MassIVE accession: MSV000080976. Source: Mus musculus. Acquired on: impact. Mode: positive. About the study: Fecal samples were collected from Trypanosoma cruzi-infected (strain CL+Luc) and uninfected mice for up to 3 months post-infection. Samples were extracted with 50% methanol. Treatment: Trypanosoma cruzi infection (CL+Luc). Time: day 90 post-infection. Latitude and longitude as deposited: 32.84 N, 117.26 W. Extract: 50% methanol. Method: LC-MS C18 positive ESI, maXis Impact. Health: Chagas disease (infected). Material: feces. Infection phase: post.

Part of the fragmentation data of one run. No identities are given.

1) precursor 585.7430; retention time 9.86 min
peaks = [(87.049,453),(99.086,403),(108.091,497),(115.081,339),(117.095,1000),(157.125,314),(175.137,623),(233.179,261),(313.201,272),(331.210,357),(389.253,745),(419.264,431),(431.288,240),(433.280,344),(447.296,605),(477.309,265),(491.315,332),(505.337,766),(549.364,397),(563.378,512),(583.889,336),(584.135,388)]

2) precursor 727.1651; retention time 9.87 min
peaks = [(87.049,554),(99.084,663),(115.080,663),(117.096,870),(133.090,1000),(157.127,606),(175.137,907),(177.116,415),(233.176,511),(405.250,359),(432.272,344),(477.305,352),(507.316,361),(519.333,342),(651.435,478),(672.782,436),(673.109,359),(678.129,426),(678.453,576),(695.459,434),(709.476,346),(725.472,445)]

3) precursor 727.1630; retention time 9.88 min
peaks = [(87.050,12),(89.065,8),(99.085,13),(108.091,8),(115.079,10),(117.096,19),(133.090,16),(144.081,6),(157.127,10),(175.136,15),(177.116,7),(405.248,8),(439.281,6),(446.289,6),(505.327,7),(519.337,6),(672.779,7),(678.123,9),(695.458,6),(723.480,7),(725.473,7),(727.154,1000)]

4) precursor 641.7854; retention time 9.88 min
peaks = [(115.079,373),(117.095,1000),(133.091,445),(157.126,485),(175.137,672),(177.117,384),(233.179,396),(380.249,413),(381.241,429),(389.254,706),(391.232,579),(409.269,396),(410.261,579),(417.265,417),(438.292,460),(439.280,617),(447.294,903),(468.303,632),(497.324,398),(505.338,519),(638.755,498),(639.086,451)]

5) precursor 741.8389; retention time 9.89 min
peaks = [(87.048,7),(99.084,12),(115.080,13),(117.096,21),(133.090,10),(157.127,9),(175.137,15),(177.116,7),(233.178,7),(419.267,7),(433.263,6),(447.289,6),(481.267,6),(505.333,6),(687.449,10),(687.794,6),(712.150,6),(712.476,9),(726.817,10),(727.153,13),(739.476,6),(741.830,1000)]

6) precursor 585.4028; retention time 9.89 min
peaks = [(87.049,7),(99.085,6),(117.096,14),(137.112,6),(175.139,10),(389.255,9),(433.276,8),(447.296,16),(491.320,7),(505.332,9),(549.366,10),(563.379,10),(583.885,10),(585.397,1000)]

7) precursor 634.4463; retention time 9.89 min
peaks = [(87.049,323),(99.085,233),(108.090,351),(115.080,291),(117.095,587),(137.112,207),(157.126,346),(175.136,543),(233.179,291),(389.255,340),(391.232,240),(447.295,414),(449.273,298),(505.338,338),(563.373,248),(565.358,205),(621.417,221),(631.416,861),(631.664,1000),(631.915,759),(632.166,409),(632.414,286)]

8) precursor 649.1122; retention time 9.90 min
peaks = [(87.049,8),(99.085,8),(108.091,6),(115.080,6),(117.095,13),(133.091,6),(157.126,6),(175.137,11),(233.177,7),(389.253,13),(391.231,6),(410.261,6),(435.259,6),(438.291,6),(439.279,5),(447.294,17),(493.299,5),(505.336,13),(563.379,10),(621.422,8),(623.403,6),(649.105,1000)]

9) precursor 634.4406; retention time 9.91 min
peaks = [(87.049,585),(99.085,341),(108.091,595),(115.080,528),(117.095,1000),(157.127,544),(175.136,780),(233.178,410),(347.209,316),(389.254,651),(391.233,381),(447.294,718),(449.273,423),(505.338,639),(507.317,402),(563.379,563),(565.360,350),(621.416,377),(631.414,886),(631.666,949),(631.914,940),(632.164,470)]

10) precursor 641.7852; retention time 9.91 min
peaks = [(117.096,912),(133.090,500),(157.127,456),(175.137,860),(313.200,491),(333.192,511),(380.249,643),(381.239,620),(389.254,984),(391.234,625),(409.268,475),(410.259,750),(438.290,573),(439.285,852),(447.296,1000),(449.276,475),(468.301,765),(468.804,435),(497.322,649),(505.336,606),(526.343,481),(563.379,438)]

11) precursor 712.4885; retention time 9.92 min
peaks = [(89.065,10),(99.085,8),(115.080,11),(117.096,23),(133.090,9),(157.126,8),(175.137,18),(233.181,11),(347.208,7),(391.232,7),(395.251,7),(403.254,7),(419.263,7),(446.288,7),(447.291,8),(477.309,8),(505.334,8),(507.316,6),(579.375,8),(695.461,8),(709.474,10),(712.479,1000)]

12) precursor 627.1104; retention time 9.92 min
peaks = [(99.086,526),(115.080,399),(117.096,1000),(133.090,467),(157.127,560),(175.137,796),(331.213,385),(351.228,405),(380.250,554),(388.247,536),(389.253,745),(405.248,577),(409.270,767),(417.268,713),(438.292,463),(446.286,791),(447.296,958),(463.292,416),(475.308,562),(504.328,475),(505.333,751),(624.413,383)]

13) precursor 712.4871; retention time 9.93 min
peaks = [(87.049,8),(89.065,6),(99.086,13),(115.080,14),(117.095,18),(133.090,13),(157.126,10),(175.137,13),(177.116,6),(233.179,8),(389.251,7),(393.214,5),(410.260,6),(447.293,7),(505.332,7),(563.370,7),(567.339,6),(593.384,5),(697.451,6),(709.460,10),(710.479,5),(712.478,1000)]

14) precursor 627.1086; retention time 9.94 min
peaks = [(117.095,915),(133.090,387),(175.137,640),(233.179,539),(313.202,431),(351.228,427),(359.226,393),(380.250,472),(388.247,646),(389.254,729),(405.248,640),(409.269,533),(417.266,624),(438.294,491),(446.288,660),(446.791,426),(447.295,1000),(463.290,414),(467.314,452),(475.311,538),(504.327,428),(505.336,631)]

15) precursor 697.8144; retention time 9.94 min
peaks = [(87.048,385),(99.084,512),(115.079,686),(117.095,1000),(133.090,475),(157.125,539),(175.138,915),(177.117,448),(233.177,341),(347.206,358),(391.232,334),(405.245,440),(419.262,363),(439.287,320),(447.295,370),(449.273,376),(453.291,383),(463.290,350),(468.304,337),(477.307,359),(521.331,395),(695.456,518)]

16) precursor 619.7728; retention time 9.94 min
peaks = [(87.049,600),(99.085,523),(108.090,805),(115.081,628),(117.095,984),(137.110,323),(157.127,600),(175.137,907),(233.178,518),(313.201,345),(347.208,474),(361.223,379),(389.255,604),(405.250,486),(419.263,241),(447.294,1000),(463.289,397),(477.308,259),(505.335,728),(535.348,247),(540.007,258),(563.377,493)]

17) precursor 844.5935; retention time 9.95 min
peaks = [(117.095,11),(157.110,6),(175.137,9),(186.128,10),(233.179,6),(389.254,10),(447.295,14),(505.337,15),(563.377,14),(621.420,11),(679.458,12),(737.502,10),(790.193,16),(790.526,18),(790.863,13),(791.199,7),(795.546,8),(841.586,10),(841.918,14),(842.256,11),(842.586,10),(844.584,1000)]

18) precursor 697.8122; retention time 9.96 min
peaks = [(87.048,11),(89.065,7),(99.085,12),(108.090,8),(115.080,7),(117.095,21),(133.090,10),(157.126,11),(175.136,12),(361.223,6),(389.254,8),(417.267,8),(419.265,6),(447.295,9),(449.278,6),(463.292,7),(477.306,6),(505.335,7),(595.370,6),(621.425,7),(695.457,9),(697.803,1000)]

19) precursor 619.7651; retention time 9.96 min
peaks = [(87.049,456),(99.085,406),(108.091,606),(115.079,487),(117.096,1000),(137.111,239),(157.127,522),(175.136,684),(233.179,366),(313.201,281),(331.213,282),(347.206,391),(371.244,272),(389.253,584),(405.248,364),(419.262,285),(447.294,720),(463.289,435),(505.336,603),(521.329,244),(563.378,465),(593.389,272)]

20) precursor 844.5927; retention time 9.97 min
peaks = [(117.096,9),(157.108,7),(175.137,8),(186.128,8),(233.177,5),(389.253,11),(447.294,16),(505.338,13),(563.376,13),(621.421,13),(679.461,12),(737.504,11),(790.194,17),(790.528,24),(790.862,17),(791.197,7),(795.544,7),(841.581,10),(841.917,15),(842.252,14),(842.589,7),(844.584,1000)]

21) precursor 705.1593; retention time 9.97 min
peaks = [(99.084,480),(117.095,981),(157.126,448),(175.137,858),(349.186,395),(389.244,764),(418.257,494),(447.287,1000),(476.297,466),(505.325,725),(534.338,396),(563.369,640),(621.420,485),(648.771,732),(649.105,940),(649.433,464),(679.460,361),(682.793,660),(683.128,575),(683.460,492),(702.792,396),(703.127,422)]

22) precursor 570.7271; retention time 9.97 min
peaks = [(99.086,8),(108.091,6),(117.095,6),(175.139,6),(311.315,6),(313.204,6),(331.210,12),(371.244,5),(389.253,11),(409.273,7),(447.294,13),(505.338,18),(563.376,10),(570.720,1000)]

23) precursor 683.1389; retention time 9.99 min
peaks = [(87.049,683),(99.085,479),(108.089,416),(115.079,367),(117.095,1000),(133.090,605),(157.126,501),(175.137,796),(233.178,378),(361.221,328),(389.252,360),(405.248,397),(447.295,437),(463.289,412),(475.305,403),(505.334,352),(563.376,332),(651.436,325),(679.454,542),(679.692,502),(679.948,360),(680.454,324)]

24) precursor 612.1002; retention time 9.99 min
peaks = [(117.095,833),(175.137,670),(361.219,600),(371.242,435),(380.250,708),(389.253,871),(395.256,638),(409.268,751),(419.262,722),(424.274,943),(438.291,733),(447.295,1000),(453.295,953),(453.797,443),(467.312,554),(477.308,599),(482.314,585),(505.333,529),(563.376,438),(609.401,673),(609.651,562),(609.900,521)]

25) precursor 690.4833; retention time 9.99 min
peaks = [(115.080,671),(117.095,953),(133.090,651),(157.126,481),(175.136,583),(389.253,631),(396.243,552),(425.266,621),(432.274,511),(447.296,713),(454.284,550),(483.309,658),(505.337,570),(512.329,612),(512.832,439),(563.376,462),(634.094,1000),(634.427,932),(634.763,523),(687.450,455),(687.787,460),(688.118,579)]

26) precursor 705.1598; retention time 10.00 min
peaks = [(117.095,500),(175.136,465),(349.185,495),(360.216,361),(380.247,316),(389.243,489),(407.227,327),(409.270,273),(418.257,410),(447.285,744),(476.295,375),(505.329,681),(534.841,286),(563.369,451),(621.419,376),(648.771,309),(679.454,337),(682.792,676),(683.130,1000),(683.463,510),(683.796,245),(703.129,352)]

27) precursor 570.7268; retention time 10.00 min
peaks = [(108.091,18),(117.094,15),(184.894,7),(255.159,6),(282.277,6),(283.285,12),(311.327,8),(313.202,8),(331.214,8),(380.244,6),(389.252,22),(447.293,13),(505.332,15),(563.369,6),(570.720,1000)]

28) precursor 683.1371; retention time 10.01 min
peaks = [(87.049,10),(99.085,8),(108.090,6),(115.080,8),(117.095,20),(133.090,8),(175.137,12),(233.179,6),(389.253,9),(421.244,6),(447.295,11),(491.320,5),(505.335,9),(537.330,5),(563.378,6),(595.365,6),(621.421,7),(653.412,5),(667.424,5),(679.459,9),(683.127,1000)]

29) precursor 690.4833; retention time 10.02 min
peaks = [(117.095,1000),(133.090,576),(157.127,560),(173.103,459),(175.137,660),(363.202,467),(389.251,701),(396.246,513),(425.263,507),(438.288,445),(447.295,680),(454.285,574),(483.308,578),(505.338,476),(512.328,422),(563.378,516),(621.419,428),(634.094,458),(668.116,431),(668.449,601),(679.461,497),(688.122,421)]

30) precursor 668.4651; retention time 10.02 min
peaks = [(87.049,354),(99.084,465),(108.090,436),(115.080,528),(117.095,1000),(133.091,395),(137.111,365),(157.126,482),(175.136,766),(233.177,487),(361.223,325),(389.251,416),(391.234,369),(405.247,373),(419.263,456),(447.293,615),(463.294,331),(505.334,452),(563.378,371),(593.389,371),(651.429,340),(665.440,384)]
